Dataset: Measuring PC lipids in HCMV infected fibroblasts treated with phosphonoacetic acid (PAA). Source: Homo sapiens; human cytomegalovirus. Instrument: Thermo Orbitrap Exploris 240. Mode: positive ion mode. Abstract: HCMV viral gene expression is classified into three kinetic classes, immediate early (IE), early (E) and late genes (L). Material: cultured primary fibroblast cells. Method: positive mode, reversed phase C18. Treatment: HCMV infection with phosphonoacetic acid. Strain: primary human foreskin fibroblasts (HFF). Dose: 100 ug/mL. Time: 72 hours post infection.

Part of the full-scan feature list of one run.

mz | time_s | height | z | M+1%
1021.9136 | 852 | 1.0e5 | - | -
443.2196 | 852 | 1.0e5 | - | -
872.6507 | 852 | 8.4e4 | - | -
438.3787 | 852 | 7.3e4 | - | -
924.8523 | 852 | 7.1e4 | - | -
1101.0516 | 853 | 6.4e5 | 1 | 73
1059.0046 | 853 | 4.6e5 | 1 | 88
882.8060 | 853 | 2.2e5 | 1 | 70
431.2376 | 853 | 9.9e4 | - | -
217.1071 | 853 | 7.2e4 | - | -
1113.0523 | 854 | 1.1e5 | - | -
778.5538 | 854 | 8.9e4 | - | -
738.5491 | 854 | 6.8e4 | - | -
1099.0369 | 855 | 1.4e5 | 1 | 70
1042.9734 | 856 | 4.8e5 | 1 | 74
1127.0667 | 856 | 2.4e5 | 1 | 61
1085.0204 | 856 | 1.6e5 | 1 | 98
1314.8644 | 856 | 1.2e5 | 2 | 179
558.4515 | 856 | 1.1e5 | - | -
562.4463 | 856 | 1.0e5 | - | -
533.4394 | 856 | 8.9e4 | - | -
760.5841 | 856 | 8.0e4 | - | -
610.6244 | 856 | 7.9e4 | - | -
230.2114 | 856 | 7.6e4 | - | -
832.7906 | 857 | 1.5e5 | - | -
878.8690 | 857 | 1.4e5 | 1 | 70
783.7785 | 857 | 7.6e4 | - | -
651.8660 | 857 | 7.6e4 | - | -
574.4463 | 857 | 7.4e4 | - | -
794.7746 | 858 | 2.3e5 | 1 | 63
837.8254 | 858 | 1.4e5 | - | -
240.2322 | 858 | 9.6e4 | - | -
423.3258 | 858 | 9.5e4 | - | -
799.7301 | 858 | 8.6e4 | - | -
207.1855 | 858 | 7.3e4 | - | -
468.0052 | 860 | 7.8e4 | - | -
1004.9579 | 861 | 8.0e4 | 1 | 79
213.2042 | 861 | 7.2e4 | - | -
908.2593 | 861 | 6.3e4 | - | -
1068.9888 | 862 | 6.6e4 | - | -
